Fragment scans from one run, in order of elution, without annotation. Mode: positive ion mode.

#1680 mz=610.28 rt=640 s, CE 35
174.16|33,
195.18|165,
236.23|100,
365.22|143,
366.25|51,
368.13|119,
397.21|1000,
398.23|212,
436.07|127,
448.17|944,
449.23|198,
577.20|233,
578.21|83,
592.18|31

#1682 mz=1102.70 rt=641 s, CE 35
339.25|100,
372.36|54,
485.36|180,
486.23|201,
487.19|85,
505.27|50,
514.29|57,
599.34|67,
607.12|101,
608.14|110,
647.27|203,
648.28|267,
665.28|694,
666.36|1000,
746.28|48,
892.32|97,
893.27|115,
971.41|105,
989.11|59,
1044.32|484,
1083.81|99,
1084.58|293

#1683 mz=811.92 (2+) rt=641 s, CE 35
666.21|219,
666.98|200,
680.15|623,
680.90|663,
723.02|293,
727.77|90,
728.58|61,
736.66|831,
737.41|1000,
788.69|238,
793.73|175,
794.54|63,
995.37|77,
1065.53|63,
1066.48|122,
1067.50|68,
1164.44|114,
1165.45|311,
1166.44|230,
1221.43|54,
1222.45|136,
1223.38|138

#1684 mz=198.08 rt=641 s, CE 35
152.12|401,
181.00|1000

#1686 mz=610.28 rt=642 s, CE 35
174.16|34,
195.06|177,
236.12|103,
365.18|125,
366.30|51,
368.19|102,
397.26|977,
398.27|232,
436.07|119,
448.18|1000,
449.23|211,
577.25|250,
578.30|83

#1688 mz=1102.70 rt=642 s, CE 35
339.20|80,
357.16|37,
391.09|36,
485.37|126,
486.24|218,
487.24|61,
505.30|46,
536.06|37,
607.43|76,
608.29|131,
632.75|54,
646.72|46,
647.47|192,
648.35|152,
664.62|42,
665.40|683,
666.39|1000,
892.28|51,
893.24|60,
971.35|46,
1044.38|218,
1084.44|389

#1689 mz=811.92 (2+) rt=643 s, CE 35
666.40|346,
680.20|667,
680.98|299,
722.96|266,
727.77|60,
728.58|52,
736.73|1000,
737.48|574,
788.21|136,
788.92|88,
793.58|97,
794.31|44,
995.42|42,
1065.39|61,
1066.38|105,
1067.41|42,
1164.41|113,
1165.45|259,
1166.41|99,
1221.49|60,
1222.53|140,
1223.50|51

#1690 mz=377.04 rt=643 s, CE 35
307.92|511,
308.93|1000

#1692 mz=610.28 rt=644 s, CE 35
195.17|188,
236.19|99,
365.24|130,
366.21|50,
368.12|110,
369.29|38,
397.18|888,
398.25|247,
436.05|123,
437.13|34,
448.16|1000,
449.13|306,
577.20|188,
578.23|88,
592.27|33

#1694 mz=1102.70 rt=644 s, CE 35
339.13|88,
357.01|53,
485.16|113,
486.32|197,
487.31|40,
536.36|47,
607.34|128,
608.05|56,
633.29|35,
647.31|151,
648.29|216,
665.19|623,
666.24|1000,
713.38|35,
745.99|77,
860.14|44,
874.58|56,
892.37|86,
893.29|75,
971.39|63,
1044.37|273,
1084.50|445

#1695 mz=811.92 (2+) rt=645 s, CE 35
666.23|192,
666.97|81,
679.91|177,
680.56|484,
681.43|50,
723.17|188,
727.72|47,
728.49|41,
736.90|1000,
737.87|82,
788.44|140,
793.63|80,
995.39|49,
1065.38|36,
1066.37|73,
1067.44|31,
1164.49|78,
1165.44|175,
1166.43|72,
1221.54|50,
1222.52|99,
1223.51|45

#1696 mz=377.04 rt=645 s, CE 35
307.97|464,
308.98|1000

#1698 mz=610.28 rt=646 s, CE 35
174.10|30,
195.08|200,
224.16|31,
236.21|106,
365.17|123,
366.14|64,
368.11|109,
369.22|33,
397.22|968,
398.28|301,
436.14|101,
437.14|37,
448.14|1000,
449.23|301,
577.23|241,
578.24|105,
592.23|37

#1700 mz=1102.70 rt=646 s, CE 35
339.24|52,
357.16|39,
485.23|159,
486.20|145,
487.19|77,
504.34|48,
515.10|41,
607.43|69,
608.33|87,
647.24|161,
648.27|317,
665.16|600,
666.26|1000,
746.07|78,
834.57|50,
874.68|39,
892.29|73,
893.32|91,
989.45|57,
1043.68|106,
1044.46|409,
1084.47|277

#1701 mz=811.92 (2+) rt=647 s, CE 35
666.15|154,
666.94|81,
680.24|485,
680.97|172,
722.98|167,
728.06|60,
736.95|1000,
737.93|87,
788.54|178,
793.32|33,
793.99|80,
1065.44|38,
1066.43|77,
1164.47|77,
1165.43|180,
1166.45|82,
1221.48|33,
1222.46|96,
1223.45|51

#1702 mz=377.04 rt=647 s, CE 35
307.93|553,
308.93|1000

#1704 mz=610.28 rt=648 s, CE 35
174.23|33,
195.12|137,
236.09|72,
365.19|125,
366.25|44,
368.22|105,
397.21|1000,
398.21|260,
434.19|34,
436.07|125,
448.15|930,
449.24|245,
577.22|202,
578.29|78,
592.21|32

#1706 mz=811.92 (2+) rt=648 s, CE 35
666.21|254,
667.03|82,
679.84|235,
680.49|763,
681.51|68,
722.55|78,
723.15|231,
727.77|57,
728.48|61,
736.69|1000,
737.43|489,
788.54|231,
793.94|74,
995.46|49,
1065.36|65,
1066.41|83,
1164.56|130,
1165.47|223,
1166.44|104,
1221.47|58,
1222.48|153,
1223.46|60

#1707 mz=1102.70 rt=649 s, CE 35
339.18|97,
485.17|110,
486.18|196,
487.23|82,
504.17|44,
514.13|62,
515.31|49,
536.16|70,
607.29|117,
608.03|55,
632.35|47,
647.21|221,
648.28|336,
665.16|603,
666.26|1000,
892.40|92,
893.32|139,
971.39|102,
989.36|105,
1043.79|79,
1044.42|342,
1084.43|337

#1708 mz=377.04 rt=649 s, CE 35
307.99|490,
308.94|1000

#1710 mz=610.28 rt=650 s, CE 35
174.25|33,
195.12|163,
236.19|84,
365.20|129,
366.31|54,
368.28|99,
369.32|35,
397.23|1000,
398.21|247,
434.14|30,
436.11|150,
448.16|975,
449.19|221,
577.23|241,
578.22|90,
592.17|36

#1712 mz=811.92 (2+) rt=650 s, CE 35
666.23|248,
667.01|121,
680.19|707,
680.96|323,
722.77|163,
723.49|150,
728.45|76,
736.73|1000,
737.47|552,
788.26|179,
788.92|92,
793.68|121,
794.53|50,
995.44|59,
1066.43|98,
1067.37|56,
1164.46|105,
1165.45|246,
1166.49|131,
1221.56|68,
1222.52|135,
1223.40|68

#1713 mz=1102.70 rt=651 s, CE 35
339.20|119,
357.21|44,
485.23|165,
486.33|191,
487.23|62,
504.22|45,
599.15|51,
608.30|162,
632.70|70,
647.41|150,
648.27|261,
665.15|742,
666.32|1000,
746.37|51,
834.99|57,
875.50|51,
892.41|93,
893.38|139,
971.53|52,
989.40|64,
1044.31|419,
1084.56|488

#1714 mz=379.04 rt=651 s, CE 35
309.94|825,
310.94|1000

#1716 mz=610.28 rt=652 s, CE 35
174.16|31,
195.08|179,
236.11|98,
365.20|116,
366.18|59,
368.12|108,
397.21|1000,
398.19|279,
436.13|141,
437.15|31,
448.16|988,
449.16|254,
577.18|244,
578.28|88

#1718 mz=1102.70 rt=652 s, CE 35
339.18|85,
485.23|144,
486.20|159,
487.03|68,
504.36|91,
505.21|61,
514.20|78,
607.20|125,
608.16|120,
647.18|187,
648.34|224,
665.17|726,
666.31|1000,
746.47|48,
860.37|51,
892.32|157,
893.25|66,
971.53|65,
988.67|74,
1043.34|55,
1044.32|333,
1084.41|453

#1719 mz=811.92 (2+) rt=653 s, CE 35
666.17|287,
666.91|227,
680.15|629,
680.92|667,
722.78|174,
723.48|199,
728.32|57,
736.70|851,
737.40|1000,
788.65|362,
793.20|62,
793.83|73,
995.47|61,
1065.36|72,
1066.37|130,
1067.49|72,
1164.56|126,
1165.50|252,
1166.50|193,
1221.43|61,
1222.48|188,
1223.50|112

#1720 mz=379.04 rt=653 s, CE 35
310.01|650,
310.94|1000

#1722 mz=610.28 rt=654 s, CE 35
174.26|31,
195.14|198,
236.19|82,
365.25|144,
366.26|49,
368.24|105,
397.27|981,
398.27|217,
436.19|109,
448.17|1000,
449.24|223,
577.26|243,
578.24|87

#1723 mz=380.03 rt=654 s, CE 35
309.98|96,
311.01|346,
311.93|1000

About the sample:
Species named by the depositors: Spinacia oleracea
Instrument: LTQ-FT (Thermo Fisher Scientific)
This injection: treatment: no film; organism: Spinacia oleracea; tissue: leaf; cultivar: Nihon
